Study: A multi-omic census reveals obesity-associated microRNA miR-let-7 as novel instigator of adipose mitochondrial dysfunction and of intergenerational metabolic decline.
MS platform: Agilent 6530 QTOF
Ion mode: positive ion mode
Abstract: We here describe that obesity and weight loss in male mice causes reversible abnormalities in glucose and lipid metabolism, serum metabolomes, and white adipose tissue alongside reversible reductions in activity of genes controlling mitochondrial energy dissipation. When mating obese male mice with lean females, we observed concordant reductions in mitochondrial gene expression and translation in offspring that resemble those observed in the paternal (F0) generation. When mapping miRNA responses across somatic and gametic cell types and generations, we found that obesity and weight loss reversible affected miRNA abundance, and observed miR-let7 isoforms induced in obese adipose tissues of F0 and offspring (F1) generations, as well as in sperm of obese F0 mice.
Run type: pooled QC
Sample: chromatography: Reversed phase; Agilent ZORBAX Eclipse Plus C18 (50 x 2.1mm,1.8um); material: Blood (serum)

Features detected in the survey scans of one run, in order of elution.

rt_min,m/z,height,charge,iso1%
9.46,915.412,1.1e3,-,-
9.46,147.078,1.1e3,-,-
9.47,256.299,1.6e3,-,-
9.47,147.074,1.1e3,-,-
9.47,306.896,1.1e3,-,-
9.48,92.005,1.1e3,-,-
9.49,261.132,9.7e2,-,-
9.49,145.165,8.6e2,-,-
9.50,158.966,9.4e2,-,-
9.50,140.068,8.8e2,-,-
9.51,188.980,4.9e3,-,-
9.51,182.963,1.6e3,-,-
9.51,127.974,9.4e2,-,-
9.51,142.991,4.4e3,-,-
9.51,100.959,3.3e3,-,-
9.51,92.504,2.8e3,-,-
9.51,279.152,2.6e3,-,-
9.51,943.992,2.5e3,1,24
9.51,187.130,9.4e2,-,-
9.52,85.941,1.8e3,-,-
9.52,280.150,1.4e3,-,-
9.52,139.988,1.4e3,-,-
9.52,69.995,5.0e3,-,-
9.52,112.018,1.8e3,-,-
9.52,70.992,1.8e3,-,-
9.52,126.963,1.7e3,-,-
9.52,87.937,9.4e2,-,-
9.53,91.009,4.3e3,-,-
9.53,111.020,4.1e3,-,-
9.53,521.243,1.2e3,-,-
9.53,211.947,1.1e3,-,-
9.53,346.132,9.3e2,-,-
9.53,138.979,9.3e2,-,-
9.53,124.964,3.4e3,-,-
9.53,92.006,2.1e3,-,-
9.53,190.980,1.3e3,-,-
9.53,124.088,1.0e3,-,-
9.54,121.171,1.2e3,-,-
9.54,434.331,1.0e3,-,-
9.55,291.890,4.5e3,-,-
9.55,293.884,3.4e3,-,-
9.55,332.915,1.3e3,-,-
9.55,257.940,1.3e3,-,-
9.55,352.338,1.1e3,-,-
9.55,455.310,1.0e3,1,49
9.55,128.018,8.3e2,-,-
9.56,60.045,2.5e3,-,-
9.56,295.884,1.2e3,-,-
9.56,859.605,5.5e3,1,62
9.56,121.139,2.2e3,-,-
9.56,250.863,1.5e3,-,-
9.56,106.085,8.3e2,-,-
9.57,293.887,3.1e3,-,-
9.57,223.989,3.0e3,-,-
9.57,275.911,1.5e3,-,-
9.57,227.124,1.1e3,-,-
9.57,263.075,1.0e3,-,-
9.57,423.843,8.4e2,-,-
9.58,232.891,1.9e3,-,-
9.58,122.091,1.0e3,-,-
9.58,270.165,9.8e2,-,-
9.58,503.268,1.2e3,-,-
9.59,273.918,3.7e3,-,-
9.59,110.009,3.2e3,-,-
9.59,234.886,8.3e2,-,-
9.60,151.035,3.3e3,-,-
9.60,126.961,1.3e3,-,-
9.60,255.944,2.0e3,-,-
9.60,147.980,1.1e3,-,-
9.60,173.079,9.2e2,-,-
9.61,255.941,2.2e3,-,-
9.61,214.917,1.6e3,-,-
9.61,87.510,9.0e2,-,-
9.61,289.891,2.6e3,-,-
9.61,248.862,1.0e3,-,-
9.62,140.962,3.7e3,-,-
9.62,181.987,2.0e3,-,-
9.62,133.973,1.5e3,-,-
9.62,417.847,1.2e3,-,-
9.62,108.962,9.2e2,-,-
9.63,272.913,1.0e3,-,-
9.63,271.917,5.0e3,-,-
9.64,82.022,9.9e2,-,-
9.64,272.909,9.7e2,-,-
9.65,230.891,3.0e3,-,-
9.65,149.953,1.5e3,-,-
9.65,100.954,1.2e3,-,-
9.65,190.978,1.1e3,-,-
9.65,376.824,9.3e2,-,-
9.66,151.949,9.1e2,-,-
9.66,110.013,2.3e3,-,-
9.66,111.017,1.0e3,-,-
9.67,286.894,1.7e3,-,-
9.67,149.951,1.6e3,-,-
9.67,181.990,1.5e3,-,-
9.67,89.009,1.4e3,-,-
9.67,288.895,2.0e3,-,-
9.67,153.956,1.1e3,-,-
9.67,318.794,9.0e2,-,-
9.68,110.017,2.1e3,-,-
9.68,121.170,1.1e3,-,-
9.69,246.863,4.7e3,-,-
9.69,200.996,1.3e3,-,-
9.69,363.792,8.6e2,-,-
9.69,139.964,4.9e3,-,-
9.69,140.990,1.6e3,-,-
9.69,100.936,1.4e3,-,-
9.70,295.886,9.9e2,-,-
9.70,147.977,9.3e2,-,-
9.71,183.989,3.8e3,-,-
9.71,304.890,1.5e3,-,-
9.71,295.880,1.0e3,-,-
9.72,180.990,2.7e3,-,-
9.72,109.947,2.3e3,-,-
9.72,328.916,2.0e3,-,-
9.72,56.943,1.9e3,-,-
9.72,178.988,9.0e2,-,-
9.72,88.510,2.9e3,-,-
9.72,285.894,1.9e3,-,-
9.73,100.932,1.8e3,-,-
9.73,318.890,1.1e3,-,-
9.73,299.908,8.4e2,-,-
9.73,90.009,3.6e3,-,-
9.73,304.895,1.4e3,-,-
9.73,95.964,1.2e3,-,-
9.73,55.935,1.1e3,-,-
9.74,156.970,8.5e2,-,-
9.76,68.994,3.7e3,-,-
9.76,277.862,3.4e3,-,-
9.76,90.904,1.8e3,-,-
9.76,279.859,1.3e3,-,-
9.76,170.962,1.2e3,-,-
9.76,308.858,1.2e3,-,-
9.76,320.885,9.9e2,-,-
9.76,118.910,9.6e2,-,-
9.76,129.934,8.5e2,-,-
9.76,318.886,2.1e3,-,-
9.76,67.935,1.1e3,-,-
9.76,310.856,1.0e3,-,-
9.76,59.061,9.0e2,-,-
9.76,294.867,8.7e2,-,-
9.77,108.962,2.6e3,-,-
9.78,95.952,1.1e3,-,-
9.78,201.979,1.3e3,-,-
9.79,258.887,2.2e3,-,-
9.79,241.884,2.1e3,-,-
9.79,282.909,1.5e3,-,-
9.79,299.913,1.2e3,-,-
9.79,200.992,1.2e3,-,-
9.79,145.971,1.2e3,-,-
9.80,186.972,2.2e3,-,-
9.81,183.094,1.5e3,-,-
9.81,133.971,8.6e2,-,-
9.81,137.965,8.6e2,-,-
9.82,328.919,9.8e2,-,-
9.83,230.892,9.5e2,-,-
9.83,178.121,8.3e2,-,-
9.83,199.983,2.5e3,-,-
9.83,142.053,2.4e3,-,-
9.83,111.019,9.9e2,-,-
9.84,100.156,8.4e2,-,-
9.84,143.960,2.0e3,-,-
9.84,127.457,1.5e3,-,-
9.84,200.996,9.3e2,-,-
9.85,113.963,2.1e3,-,-
9.85,98.963,1.1e3,-,-
9.85,288.898,8.7e2,-,-
9.86,258.885,1.1e3,-,-
9.87,230.888,9.1e2,-,-
9.89,140.993,8.7e2,-,-
9.94,109.950,1.0e3,-,-
9.94,199.990,1.5e3,-,-
9.97,236.939,8.7e2,-,-
9.98,186.970,1.5e3,-,-
9.99,121.140,3.5e3,-,-
10.00,271.919,1.1e3,-,-
